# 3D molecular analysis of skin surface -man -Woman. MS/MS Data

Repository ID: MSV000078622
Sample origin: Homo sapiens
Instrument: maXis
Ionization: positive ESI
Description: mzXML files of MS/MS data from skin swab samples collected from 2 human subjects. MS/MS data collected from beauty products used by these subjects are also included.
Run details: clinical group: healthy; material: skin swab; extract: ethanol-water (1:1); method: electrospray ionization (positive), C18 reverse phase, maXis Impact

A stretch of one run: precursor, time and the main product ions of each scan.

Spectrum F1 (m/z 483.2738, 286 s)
mz,intensity
189.1268,355
199.1314,547
208.0682,490
211.1254,538
217.1096,547
220.1030,384
228.0546,365
261.0340,500
263.1671,538
265.0885,413
329.1394,999
331.1783,375
363.1139,365
381.6868,490
413.1167,384
429.2587,413
437.2251,355
451.2625,403
481.0981,538
481.2455,692
481.3065,355
483.2807,375

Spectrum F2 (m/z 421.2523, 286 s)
mz,intensity
77.0102,361
115.0547,518
141.0506,416
145.0063,351
178.0418,333
184.1159,379
205.1287,444
217.0428,426
235.1025,472
239.1237,342
249.1424,370
267.1177,342
322.1855,379
341.0378,333
374.6542,537
381.0494,351
387.2010,453
395.1091,361
402.2464,370
417.7535,370
419.2413,999
419.2835,416

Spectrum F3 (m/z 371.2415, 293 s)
mz,intensity
84.9198,63
110.9773,599
121.0988,505
161.1269,400
164.1193,484
223.1574,379
254.1307,294
261.1171,326
279.1888,315
281.1677,294
283.0833,315
295.1918,379
306.1558,368
339.1835,347
347.1621,221
369.1532,358
369.2335,400
369.3483,400
371.2405,999

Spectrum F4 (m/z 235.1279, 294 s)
mz,intensity
79.8957,443
81.0832,488
92.9647,68
121.0660,477
177.0733,466
180.8863,57
193.9966,590
220.2797,148
233.0773,999
233.1136,431
233.1529,102

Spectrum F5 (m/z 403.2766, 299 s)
mz,intensity
147.0433,409
160.1180,390
163.1799,419
172.9241,619
205.0758,390
226.2134,866
227.0516,457
227.2136,590
231.1123,580
234.8887,390
249.1268,504
270.2445,999
271.2399,590
275.1003,419
277.0415,409
293.1659,409
311.0475,457
342.4135,552
351.1791,466
358.0943,428
387.2828,409
403.2773,666

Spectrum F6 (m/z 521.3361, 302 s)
mz,intensity
170.0105,379
217.1448,303
221.1554,386
234.1665,356
285.0865,310
305.2168,325
308.2110,325
311.1320,303
330.3063,447
335.2113,325
337.0943,318
340.6776,401
379.2952,310
386.2146,371
403.1690,333
455.2424,462
468.6634,439
494.2175,386
501.3057,325
503.8701,401
519.3302,545
521.3436,999

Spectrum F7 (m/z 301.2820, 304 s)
mz,intensity
106.1460,92
121.0969,84
140.9416,165
149.1312,104
167.1061,115
184.0753,78
186.1062,141
189.0803,115
207.0474,127
211.1312,170
221.9435,84
225.0827,185
239.8750,98
239.9366,75
240.2304,999
241.2323,179
241.2549,115
257.2245,92
268.2020,127
299.3032,98
301.2863,214

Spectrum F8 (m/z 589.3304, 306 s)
mz,intensity
139.0788,563
159.1124,589
205.0504,538
224.1282,653
227.1298,781
275.1930,551
293.1646,692
301.2346,577
305.1816,602
359.1500,577
375.9922,666
389.2362,563
418.1807,577
419.6962,538
446.9547,538
553.3768,538
555.3334,666
556.8635,525
568.7479,615
569.3082,615
571.3129,999
587.3842,563

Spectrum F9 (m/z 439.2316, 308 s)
mz,intensity
131.0918,246
141.0880,301
150.0635,329
164.0455,260
169.9637,253
195.0601,390
209.0683,322
227.1266,280
245.0711,308
259.1527,287
261.1206,349
292.1905,253
295.1339,335
296.8632,287
329.1581,322
358.7311,280
391.1505,294
394.1874,246
425.2553,253
437.2469,280
437.2809,356
439.2336,999

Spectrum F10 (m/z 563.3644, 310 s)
mz,intensity
113.0777,636
125.0935,681
184.1102,681
201.0117,787
206.0974,651
207.0929,697
213.1156,606
251.1224,697
321.1998,606
341.2285,832
349.2049,697
353.2296,772
364.8448,757
371.1464,575
402.2219,651
437.1371,666
465.7760,591
507.2974,666
531.2483,621
543.2819,999
561.2794,803
561.3347,712

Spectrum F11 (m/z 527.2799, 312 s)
mz,intensity
105.0661,112
109.1028,117
122.9857,107
153.0949,135
186.8702,148
188.9820,135
219.0209,99
221.1172,99
238.1951,102
261.1024,133
287.1236,133
345.2190,117
411.8721,120
424.1815,117
433.3513,112
489.3100,117
493.3556,115
496.9430,105
506.9402,117
509.3360,122
525.2381,102
527.2813,999

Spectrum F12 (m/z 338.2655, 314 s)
mz,intensity
84.0199,275
141.0549,356
147.0940,29
169.0360,193
175.1480,187
195.0934,140
195.1379,193
225.0347,164
255.0518,257
268.0681,35
274.7240,327
283.1672,93
303.1753,216
303.2273,181
319.1591,292
319.1876,111
335.2583,181
335.8672,187
336.1810,205
336.2211,275
336.2868,216
338.2657,999

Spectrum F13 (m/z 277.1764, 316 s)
mz,intensity
107.0829,92
111.1452,96
131.0917,117
153.0847,145
187.0357,120
193.9762,154
206.9987,157
215.1174,114
220.1292,160
229.9970,105
233.1561,99
241.7339,55
242.0620,120
248.0158,96
253.1038,142
257.0582,120
258.2530,111
259.1590,126
259.2135,117
267.0945,148
275.1668,157
277.1788,999

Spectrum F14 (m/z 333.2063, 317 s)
mz,intensity
119.0705,433
149.0605,999
164.0735,493
213.9134,445
217.1246,421
233.1257,469
246.1262,602
270.9007,590
273.1366,481
274.8757,590
291.1128,469
295.1851,373
300.9579,421
305.1607,529
313.2064,373
313.2310,529
317.1993,674
325.1606,626
326.6661,445
327.1087,421
331.1798,975
331.2632,614

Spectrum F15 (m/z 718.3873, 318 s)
mz,intensity
150.0975,594
223.0505,622
245.1280,695
247.0920,565
289.1296,739
301.0890,536
336.1735,811
368.0261,825
409.3341,724
421.2749,637
423.3076,709
429.7694,898
437.3034,565
503.2603,550
542.1382,622
601.3109,999
647.3392,608
674.3994,608
674.8026,739
699.3354,709
699.3846,594
716.3881,536

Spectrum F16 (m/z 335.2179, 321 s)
mz,intensity
138.1765,306
150.0684,291
159.1073,395
168.0748,298
205.1244,239
206.8898,320
207.1332,231
212.1996,313
257.0967,380
271.2025,298
279.2257,313
290.2071,283
291.1776,216
298.2778,313
315.1859,268
316.2842,313
326.1558,320
328.7995,201
332.1608,298
333.1649,246
333.2045,500
335.2166,999

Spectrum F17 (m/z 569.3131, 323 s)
mz,intensity
165.1281,309
167.0364,380
201.1302,444
247.0983,349
252.1137,317
271.8451,341
275.2059,301
311.3494,333
339.2350,317
384.1829,341
384.2180,373
408.2478,420
499.3094,333
510.2066,317
510.3100,333
522.1761,317
527.3190,317
528.5812,373
551.3311,999
566.3903,341
567.3258,634
569.3185,951

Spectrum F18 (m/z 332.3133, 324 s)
mz,intensity
107.0829,176
143.1236,197
144.9773,191
151.1086,217
197.1135,223
199.0327,285
215.1523,228
222.7889,295
226.2513,181
233.1158,228
236.7681,248
238.0930,248
267.1595,217
279.2353,207
287.1126,197
294.1975,207
297.0446,202
306.1488,202
321.6777,248
323.6835,202
330.2840,186
332.3103,999

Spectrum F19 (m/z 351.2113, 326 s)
mz,intensity
82.9017,313
145.0997,313
223.1756,262
237.0288,440
251.1131,313
254.0961,279
255.0297,381
267.1273,313
270.1317,279
295.2845,212
308.2178,296
309.0885,347
317.1712,245
317.2350,254
331.3161,390
332.2224,322
333.0900,313
349.1605,449
349.2020,161
349.2386,262
349.2647,178
351.2134,999

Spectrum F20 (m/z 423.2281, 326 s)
mz,intensity
105.0700,744
121.0968,836
200.9836,836
252.1392,763
255.1282,635
291.1810,690
299.1068,635
312.0981,654
325.2111,744
326.0982,744
330.1651,654
331.2219,654
334.2207,890
372.1112,690
383.1563,999
395.1325,690
399.1823,708
405.2655,690
407.2268,836
412.7888,727
420.2143,654
421.2447,999

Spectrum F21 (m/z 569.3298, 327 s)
mz,intensity
78.0546,234
107.0912,192
129.1009,176
137.1327,159
158.9617,217
163.0706,184
231.1457,176
235.1511,167
264.1752,176
271.1598,213
273.1167,159
277.1808,196
317.1641,155
361.1895,176
406.1194,180
411.2011,167
551.3300,318
554.3204,180
567.2906,171
567.3231,247
567.3942,251
569.3284,999

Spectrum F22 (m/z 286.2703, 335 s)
mz,intensity
91.0499,201
109.0984,243
111.0759,278
139.1081,257
195.0488,264
199.0749,375
215.0035,187
229.2129,368
238.2405,284
267.8660,83
268.2146,222
268.2639,999
269.2724,381
284.2969,208
286.2736,208

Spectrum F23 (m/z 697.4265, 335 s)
mz,intensity
125.1157,216
137.0999,197
227.1294,178
243.1564,173
258.0835,178
269.1085,207
285.9033,192
286.9644,221
296.1707,245
400.2563,192
413.2293,187
434.8347,178
491.3272,192
495.3128,183
510.3294,216
566.2531,255
580.0329,202
640.4001,183
680.4116,183
682.4035,226
693.3552,197
697.4296,999

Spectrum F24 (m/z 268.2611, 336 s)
mz,intensity
159.0344,102
187.2400,135
195.0295,54
200.2112,159
215.1321,117
251.1193,96
266.1457,105
268.2595,999

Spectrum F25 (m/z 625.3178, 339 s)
mz,intensity
107.0870,98
155.1007,90
175.0689,117
182.1252,94
195.0683,79
199.1732,160
201.0539,94
209.0422,79
227.1277,92
243.1098,105
248.1631,100
390.2572,105
419.2470,83
425.1811,96
436.2759,111
437.2063,135
443.8623,98
483.2824,85
587.3080,79
620.0100,81
622.3522,100
625.3204,999

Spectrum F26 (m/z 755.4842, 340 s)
mz,intensity
150.0755,292
165.0794,323
169.0876,307
177.1158,292
218.1610,292
228.1324,307
235.7892,423
248.1631,400
297.1682,353
299.8815,353
402.2217,292
437.1979,999
437.8530,338
438.1852,307
468.7057,353
483.2956,430
529.3179,384
609.2974,353
614.3682,392
743.4126,307
752.4373,300
753.4313,500

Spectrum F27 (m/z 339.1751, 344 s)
mz,intensity
107.0789,435
114.9202,277
149.1020,297
188.1126,425
199.1481,445
220.1413,475
224.1221,386
227.0547,366
229.0715,396
243.1039,475
254.9948,485
255.7995,514
269.0827,336
280.0545,396
281.1180,346
292.1430,534
293.1576,396
323.1578,475
337.1023,406
337.1965,761
337.2337,999
339.1781,811

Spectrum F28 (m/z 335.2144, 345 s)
mz,intensity
124.0120,90
135.0571,111
135.0733,98
194.1691,111
210.9694,70
222.1779,82
223.1075,75
229.0116,111
235.1728,77
245.1535,28
250.1335,93
293.9150,121
295.0079,51
295.0763,85
299.2173,113
309.2639,95
309.8282,75
317.2106,142
319.2024,67
333.2043,180
333.6636,46
335.2182,999

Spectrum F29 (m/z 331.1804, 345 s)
mz,intensity
141.0906,653
149.0536,979
206.1406,999
245.0725,826
252.0573,327
257.9338,749
270.9570,115
280.2414,442
293.1648,903
295.1925,653
329.1757,538

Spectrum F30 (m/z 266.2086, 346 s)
mz,intensity
95.0821,704
125.8809,655
165.1695,737
179.1751,590
205.1219,770
209.1522,999
228.1842,573
239.0837,819
255.1701,82
266.2079,999

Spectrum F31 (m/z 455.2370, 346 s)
mz,intensity
116.9606,200
195.1189,221
199.1036,153
233.1172,217
233.1658,170
253.2724,302
261.1115,213
263.0092,191
267.1506,174
293.2127,200
327.9204,225
340.6524,166
351.1389,170
355.2272,196
359.2976,204
400.1898,208
431.2533,166
435.3424,162
452.2305,187
453.1772,166
453.2883,191
455.2408,999

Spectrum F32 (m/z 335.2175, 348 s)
mz,intensity
78.9240,141
177.0553,107
205.1246,159
216.1437,110
221.1083,101
223.0956,95
240.7823,67
245.0663,107
266.0650,110
273.1006,126
277.1447,95
280.1415,141
281.2485,175
298.2473,141
303.9908,92
312.1548,141
316.9519,98
319.2096,92
327.1347,156
331.7551,107
333.2019,303
335.2202,999

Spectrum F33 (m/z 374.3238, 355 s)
mz,intensity
107.0911,105
137.0905,85
149.0532,81
165.1305,69
196.1204,69
227.1053,69
232.1814,75
255.1915,79
255.2286,232
267.1529,139
269.8370,20
279.1289,89
315.0370,75
317.1885,79
349.2977,77
355.2597,71
358.3124,73
368.7938,111
374.3251,999

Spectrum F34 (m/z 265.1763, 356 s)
mz,intensity
111.8725,276
137.0605,257
153.0923,319
171.1074,257
211.0676,159
217.1659,202
247.1674,159
263.1244,374
263.1961,215
265.1780,999

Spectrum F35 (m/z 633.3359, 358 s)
mz,intensity
135.0918,533
147.1136,466
220.0471,566
258.2473,477
259.2815,621
271.0980,621
312.1302,511
319.2265,555
320.2596,621
335.1389,566
337.1020,999
338.1194,477
339.1075,988
350.3448,488
361.2280,511
365.1500,599
417.2944,500
423.2597,555
442.2632,644
443.2684,555
454.3492,533
631.2628,843

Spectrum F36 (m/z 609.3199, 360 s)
mz,intensity
88.9541,286
156.9530,269
199.1734,321
208.0997,263
235.0291,257
235.1267,263
331.1966,245
337.1017,228
337.2074,245
343.0105,327
351.1046,286
357.1497,240
365.1303,298
375.2321,269
377.2705,292
405.2736,356
418.2782,257
470.2199,275
497.3282,269
604.9238,228
607.3301,310
609.3198,999

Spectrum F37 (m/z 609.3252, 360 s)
mz,intensity
155.1753,313
162.1317,292
187.1067,306
217.0867,347
229.1198,272
268.1562,258
280.2811,272
282.2839,231
309.1026,245
320.2234,285
338.1075,272
339.2426,326
341.1847,279
395.3977,333
413.2621,326
425.1981,245
521.1174,299
561.6312,306
574.3672,245
607.3132,326
607.3936,251
609.3229,999

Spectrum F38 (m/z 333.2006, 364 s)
mz,intensity
116.8785,91
149.0557,207
155.1032,256
156.9454,219
185.0891,122
198.9822,207
239.1907,299
258.2754,244
259.0565,158
275.1695,238
290.2034,177
295.9104,79
315.1890,280
333.2004,999

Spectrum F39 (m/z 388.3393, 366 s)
mz,intensity
147.0795,78
167.0340,78
183.2337,88
185.9893,86
207.0931,109
227.1986,86
231.1792,93
237.1177,117
245.2373,78
254.1817,80
269.2491,350
270.2494,158
272.2063,78
275.9660,93
281.1714,86
305.1158,99
306.8600,92
324.1495,127
342.8446,92
351.8471,101
380.1638,93
388.3401,999

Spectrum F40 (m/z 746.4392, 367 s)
mz,intensity
125.1002,239
259.1496,258
275.1664,224
283.1673,219
301.1377,210
318.0331,214
320.9931,205
333.2099,229
383.1071,210
393.2239,239
445.1636,263
489.2607,205
585.5445,253
589.2589,205
624.8123,224
680.3986,224
723.2987,234
725.4629,210
736.9587,249
743.4379,395
744.4373,317
746.4377,999

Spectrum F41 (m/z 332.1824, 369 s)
mz,intensity
117.9720,43
130.9141,48
149.0544,55
150.0658,68
163.0756,117
181.1221,49
194.1096,39
195.0989,39
195.1184,43
212.2371,54
214.1260,49
231.2060,44
239.2372,43
253.2178,49
253.7312,51
255.2298,45
263.8775,43
264.1427,51
293.1778,42
313.2780,83
324.1780,70
332.1840,999

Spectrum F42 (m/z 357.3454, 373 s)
mz,intensity
106.0147,127
157.0877,133
190.9926,157
217.1512,121
235.2000,136
243.7902,133
244.1912,109
269.2490,127
271.9930,133
283.0836,160
292.1634,154
294.2048,127
296.2943,818
297.2973,172
299.3065,136
312.7208,121
315.1011,169
337.2294,139
339.2447,130
347.1552,133
355.1740,133
357.3455,999

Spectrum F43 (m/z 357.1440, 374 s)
mz,intensity
91.0557,128
135.1054,138
140.1157,176
166.1245,107
214.2542,149
217.1393,124
221.1671,180
296.2942,432
297.3022,214
306.7971,97
313.1818,124
314.1882,207
315.1715,131
316.1758,100
329.2939,114
332.1968,176
334.1878,118
334.6573,73
335.2292,128
355.1500,180
355.2225,121
357.1474,999

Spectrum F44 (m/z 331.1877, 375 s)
mz,intensity
91.0519,182
97.0718,295
105.0333,204
149.0610,352
153.1611,152
158.8412,165
167.0390,100
216.1257,161
218.1611,209
243.2279,126
253.2133,169
277.2406,221
291.0994,148
294.2455,195
297.2508,100
313.1771,291
314.1877,148
328.9148,156
329.1783,122
329.2758,161
329.3192,156
331.1865,999

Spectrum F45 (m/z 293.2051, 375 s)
mz,intensity
94.9946,641
109.0589,247
111.1221,407
119.9038,395
158.1246,321
179.0708,432
189.1595,370
197.0191,567
209.0999,419
247.0421,74
253.1039,444
259.1687,333
267.1890,678
277.2038,370
291.1462,419
291.1893,999
291.2386,617

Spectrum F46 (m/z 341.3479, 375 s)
mz,intensity
105.0292,147
139.1138,186
151.1161,251
163.0724,350
164.0837,169
181.0819,108
219.1029,30
233.2291,138
283.1706,134
289.2414,125
289.9222,203
296.2872,212
297.2919,78
301.0650,238
307.2715,169
324.2533,117
338.0587,121
338.2643,242
339.1790,156
339.2540,104
339.2974,164
341.3521,999

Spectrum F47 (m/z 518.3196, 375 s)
mz,intensity
165.0949,312
187.0711,428
187.1338,410
214.0824,339
227.1205,392
233.0868,419
263.1442,303
291.1843,330
318.2176,321
333.1662,330
339.2534,330
359.2628,339
373.1908,375
384.2102,357
391.2292,384
457.2844,312
459.2578,392
499.3322,366
515.3311,339
515.3913,428
516.3444,446
518.3186,999

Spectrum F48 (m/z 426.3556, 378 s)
mz,intensity
97.0600,117
108.0904,107
123.0075,131
184.0400,168
197.1280,124
208.0737,131
291.8366,151
298.1642,111
301.1893,121
307.2556,148
308.2802,114
309.2919,161
343.1835,114
357.1478,184
359.1458,117
365.1871,127
366.1843,124
367.1981,164
387.1582,148
391.2881,121
414.2374,114
426.3578,999

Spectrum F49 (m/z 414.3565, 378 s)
mz,intensity
102.9468,238
125.0757,229
127.1139,215
149.0557,174
185.0918,211
217.1070,211
220.0938,225
250.0102,202
273.2283,234
277.2203,170
295.2658,380
319.2231,188
334.1805,202
334.2059,183
336.2065,206
357.1494,183
371.0871,192
393.2394,220
395.2509,179
404.0601,206
412.2912,197
414.3510,999

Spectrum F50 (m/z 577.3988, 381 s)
mz,intensity
207.1014,702
224.9658,546
236.7620,671
263.1117,515
310.2053,765
329.1961,734
329.2322,656
334.9411,843
337.2325,781
345.1033,656
354.2701,500
365.1336,609
367.1788,765
404.2399,765
407.1871,531
413.1441,702
433.1884,515
495.2613,562
501.7715,765
574.3186,562
574.3950,546
575.3116,999

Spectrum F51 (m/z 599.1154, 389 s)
mz,intensity
147.0821,558
197.1255,735
227.2078,617
279.1494,661
280.2213,808
328.8683,602
356.2103,896
365.1346,999
390.2029,837
407.2717,631
407.3079,617
411.2579,631
427.2323,881
439.2459,631
441.3257,779
467.2642,558
565.3760,705
580.1346,676
595.8334,779
596.3461,808
596.4142,764
597.3229,646

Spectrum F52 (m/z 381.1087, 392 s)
mz,intensity
98.0982,35
111.0404,216
142.8882,140
144.9320,93
149.0972,123
164.0737,263
183.9349,193
194.2189,99
211.9823,164
219.1325,205
226.1380,58
310.0411,164
328.0457,187
361.2691,275
365.1305,193
366.1276,234
379.1691,210
381.1097,999

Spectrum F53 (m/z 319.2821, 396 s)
mz,intensity
151.0975,695
165.0666,449
188.9978,724
243.1190,521
276.2336,159
307.1596,521
317.2076,999

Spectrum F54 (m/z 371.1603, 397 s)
mz,intensity
129.8777,131
139.1513,125
179.9988,98
183.9887,116
191.0584,155
199.0581,110
213.1717,107
223.2081,119
231.0517,107
235.1417,116
277.2136,140
283.2609,131
314.9453,125
328.1859,104
329.1941,107
332.8682,116
333.6894,107
342.1555,98
342.1886,140
346.2469,107
355.0648,98
371.1611,999

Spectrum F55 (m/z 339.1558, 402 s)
mz,intensity
74.9887,137
173.9646,133
178.9805,142
183.1230,192
221.1047,142
227.8258,160
261.1074,156
274.6942,192
275.1496,170
282.3035,266
295.1644,170
301.1403,257
312.0625,170
314.1404,147
316.1472,266
321.2460,147
323.2611,229
324.3785,229
337.1031,509
337.1924,124
337.2289,183
339.1570,999

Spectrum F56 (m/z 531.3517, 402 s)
mz,intensity
142.9352,346
166.0910,380
171.1097,374
201.1482,319
217.1626,319
220.1292,333
227.1293,856
336.1223,326
343.2484,999
345.2512,353
363.2383,319
369.2358,707
370.2366,353
371.2461,808
387.2353,496
387.9329,360
388.2367,421
513.3354,808
514.3492,333
529.3508,530
529.6201,374
529.8215,367

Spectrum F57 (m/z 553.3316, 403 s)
mz,intensity
125.0979,128
127.1116,149
188.1151,128
204.1162,134
227.1162,152
227.2074,131
228.1173,128
231.1333,125
265.1755,125
291.1874,125
299.1546,128
307.1456,125
337.2253,146
364.1265,140
401.1884,137
401.3081,125
493.2303,140
510.8044,131
528.6128,128
551.3286,345
551.6229,131
553.3375,999

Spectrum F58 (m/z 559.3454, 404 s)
mz,intensity
117.0853,179
125.1011,200
175.1087,182
188.0936,190
189.1077,182
201.1644,230
213.1198,175
227.1259,999
361.2337,190
371.2412,799
373.2513,273
389.8530,197
397.2166,463
415.2367,561
419.1989,237
449.8796,175
459.2790,186
475.2443,179
539.3550,171
541.3351,627
542.3359,383
543.3388,277

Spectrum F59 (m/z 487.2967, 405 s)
mz,intensity
125.0625,145
133.0827,151
163.0301,154
169.1915,133
177.1611,179
208.0223,136
231.1458,127
239.1484,272
257.2480,154
287.1806,130
327.2474,151
352.3217,133
393.7019,136
400.2290,182
407.3369,999
408.3345,321
409.3404,133
424.1769,136
437.7246,154
471.3257,148
485.2886,375
485.7862,130

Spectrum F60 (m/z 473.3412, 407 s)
mz,intensity
85.1091,129
109.1027,151
137.1328,122
158.1098,133
168.0905,147
182.1122,166
219.2476,118
234.8036,192
325.6639,166
326.1561,140
351.1609,122
359.2671,199
382.8855,151
403.1891,184
412.3243,136
417.4039,217
457.2128,122
459.3005,159
465.2272,147
471.2697,122
471.3428,347
473.3405,999

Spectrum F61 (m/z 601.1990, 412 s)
mz,intensity
153.1344,111
166.0942,117
187.1071,130
221.1427,155
231.2037,117
239.9771,125
273.0877,117
298.1548,128
324.7132,114
341.2994,125
398.9804,111
419.2974,122
426.9327,128
441.2888,114
505.2972,147
544.7338,122
556.3620,169
557.3671,153
576.2924,130
597.9062,119
598.3807,119
601.2063,999

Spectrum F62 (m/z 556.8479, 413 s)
mz,intensity
163.1116,535
199.0698,444
222.7807,474
245.0694,444
259.0956,545
287.1741,535
297.2686,444
345.1554,464
401.3012,454
403.2133,535
404.4733,474
418.6737,595
422.9117,495
429.1890,575
464.2621,504
490.3053,908
490.3115,878
532.2861,595
539.4783,535
547.3285,626
553.8629,818
556.8538,999

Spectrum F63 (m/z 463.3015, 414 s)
mz,intensity
86.0794,85
111.0381,77
144.0757,80
145.0182,66
166.0892,81
210.1143,140
225.1483,67
254.1404,74
258.2661,82
260.2209,66
291.2116,82
331.2184,73
373.2225,77
373.7146,68
384.3002,94
424.2805,68
442.3546,67
455.8727,74
457.3048,215
457.8211,80
461.2854,81
463.3045,999
